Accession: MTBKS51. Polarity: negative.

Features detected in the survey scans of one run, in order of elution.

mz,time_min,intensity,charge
100.931,18.18,1.3e1,-
186.881,18.18,1.1e1,-
335.797,18.18,1.1e1,-
208.831,18.18,1.0e1,-
372.791,18.18,9.1e0,-
105.934,18.18,7.9e0,-
194.896,18.18,5.1e0,-
171.875,18.19,1.1e1,-
508.726,18.19,9.3e0,-
681.601,18.19,6.1e0,-
370.774,18.20,1.0e1,-
510.707,18.20,5.1e0,-
620.629,18.20,4.1e0,-
152.893,18.21,2.3e1,-
176.856,18.21,6.1e0,-
785.536,18.21,4.1e0,-
152.897,18.21,2.4e1,-
217.862,18.22,4.7e1,-
467.761,18.22,1.4e1,-
117.938,18.22,9.1e0,-
187.848,18.22,5.0e0,-
118.945,18.23,8.1e0,-
136.907,18.24,2.1e1,-
424.776,18.24,1.8e1,-
484.690,18.24,7.1e0,-
160.903,18.24,6.1e0,-
641.631,18.24,5.5e0,-
453.791,18.25,2.1e1,-
296.824,18.25,1.4e1,-
533.726,18.25,1.3e1,-
556.718,18.25,6.1e0,-
313.810,18.25,4.1e0,-
459.749,18.26,1.5e1,-
644.635,18.26,8.1e0,-
100.949,18.27,8.1e0,-
207.831,18.27,5.1e0,-
158.936,18.27,4.1e0,-
183.007,18.27,1.9e1,-
722.647,18.27,4.1e0,-
162.893,18.28,8.1e0,-
219.870,18.28,7.5e0,-
186.873,18.29,8.1e0,-
103.923,18.31,1.5e1,-
116.935,18.31,6.6e0,-
156.899,18.31,6.1e0,-
605.673,18.32,7.1e0,-
642.639,18.32,6.1e0,-
190.885,18.32,6.1e0,-
289.804,18.32,4.1e0,-
336.867,18.32,1.5e1,-
206.972,18.32,9.1e0,-
469.778,18.33,1.4e1,-
159.894,18.33,1.0e1,-
150.919,18.33,9.1e0,-
130.888,18.33,6.0e0,-
174.881,18.34,2.2e1,-
164.893,18.34,1.0e1,-
307.853,18.35,3.2e1,-
416.781,18.35,9.4e0,-
105.937,18.35,6.1e0,-
162.897,18.36,1.3e1,-
408.785,18.36,1.3e1,-
136.864,18.36,7.1e0,-
171.875,18.36,7.1e0,-
388.794,18.37,7.1e0,-
375.773,18.37,7.1e0,-
679.615,18.37,6.1e0,-
158.896,18.37,6.1e0,-
541.751,18.38,7.1e0,-
533.711,18.38,7.1e0,-
148.900,18.38,5.1e0,-
571.714,18.38,4.1e0,-
136.907,18.38,1.1e1,-
186.877,18.38,7.1e0,-
162.933,18.38,7.1e0,-
117.937,18.38,7.1e0,-
306.846,18.38,6.1e0,-
100.933,18.39,1.1e1,-
364.788,18.40,1.0e1,-
261.866,18.40,8.1e0,-
175.872,18.40,4.8e0,-
173.870,18.42,3.2e1,-
326.838,18.42,5.5e0,-
180.896,18.43,1.3e1,-
584.691,18.43,6.1e0,-
421.772,18.43,6.1e0,-
453.788,18.43,8.1e0,-
103.922,18.45,1.7e1,-
134.865,18.46,8.1e0,-
159.893,18.46,6.1e0,-
103.918,18.47,1.3e1,-
156.901,18.47,9.1e0,-
496.721,18.48,8.1e0,-
579.634,18.48,4.1e0,-
568.721,18.49,9.1e0,-
615.712,18.49,5.1e0,-
114.941,18.49,4.1e0,-
128.922,18.49,4.1e0,-
174.878,18.50,1.6e1,-
118.994,18.50,7.1e0,-
603.686,18.50,4.1e0,-
145.873,18.50,4.1e0,-
263.870,18.51,2.0e1,-
116.927,18.51,1.5e1,-
103.949,18.51,4.1e0,-
221.846,18.52,4.1e0,-
105.935,18.53,9.0e0,-
206.974,18.54,1.7e1,-
453.787,18.54,8.1e0,-
164.898,18.54,6.1e0,-
137.008,18.54,5.4e1,-
173.873,18.54,3.2e1,-
494.691,18.54,4.1e0,-
174.952,18.55,5.1e0,-
183.016,18.56,1.2e1,-
148.893,18.56,5.1e0,-
523.734,18.56,4.1e0,-
145.928,18.57,1.4e1,-
362.770,18.58,5.1e0,-
307.858,18.59,2.3e1,-
174.956,18.59,5.1e0,-
130.879,18.60,6.1e0,-
171.873,18.60,4.1e0,-
217.860,18.60,2.4e1,-
116.933,18.60,1.2e1,-
408.801,18.60,6.3e0,-
114.949,18.60,6.1e0,-
347.800,18.60,4.1e0,-
230.859,18.60,4.1e0,-
196.875,18.60,4.1e0,-
190.926,18.63,3.4e1,-
158.896,18.63,6.2e0,-
101.942,18.63,5.8e0,-
100.952,18.63,5.1e0,-
103.918,18.64,1.6e1,-
105.935,18.65,6.1e0,-
263.868,18.66,2.0e1,-
174.875,18.66,1.2e1,-
206.913,18.66,5.1e0,-
263.863,18.67,2.5e1,-
137.011,18.68,4.6e1,-
146.938,18.68,2.1e1,-
159.891,18.68,8.2e0,-
150.915,18.68,8.1e0,-
117.937,18.69,5.1e0,-
377.791,18.69,5.1e0,-
134.986,18.70,1.3e1,-
174.879,18.70,1.2e1,-
233.907,18.70,6.1e0,-
115.918,18.70,6.1e0,-
105.931,18.70,5.1e0,-
130.893,18.70,5.1e0,-
144.950,18.71,6.1e0,-
647.644,18.71,5.1e0,-
116.928,18.71,1.7e1,-
420.786,18.72,7.3e0,-
129.879,18.72,6.1e0,-
145.932,18.73,1.3e1,-
105.935,18.74,6.1e0,-
183.016,18.76,1.5e1,-
162.891,18.76,1.5e1,-
422.775,18.76,6.1e0,-
219.864,18.77,5.1e0,-
159.889,18.78,9.1e0,-
103.923,18.79,1.3e1,-
330.785,18.80,5.1e0,-
263.871,18.81,1.4e1,-
162.982,18.81,1.0e1,-
145.879,18.82,4.1e0,-
152.898,18.82,1.1e1,-
160.892,18.83,1.4e1,-
210.954,18.84,5.6e0,-
195.914,18.84,5.1e0,-
162.995,18.86,6.6e0,-
129.880,18.86,6.1e0,-
128.930,18.87,4.1e0,-
469.769,18.87,1.4e1,-
294.828,18.87,5.1e0,-
161.890,18.89,7.1e0,-
352.843,18.92,1.0e1,-
190.927,18.93,2.8e1,-
173.870,18.93,2.5e1,-
118.996,18.93,7.5e0,-
101.940,18.94,6.1e0,-
134.868,18.95,9.1e0,-
178.979,18.95,8.1e0,-
263.866,18.96,1.4e1,-
103.921,18.96,1.1e1,-
152.901,18.98,1.2e1,-
186.885,18.99,4.1e0,-
146.936,19.00,2.6e1,-
307.855,19.00,1.4e1,-
172.887,19.01,4.1e0,-
172.861,19.03,5.1e0,-
137.006,19.04,4.1e1,-
190.923,19.04,1.9e1,-
103.914,19.05,7.1e0,-
498.728,19.05,6.1e0,-
229.018,19.05,5.1e0,-
646.613,19.05,5.1e0,-
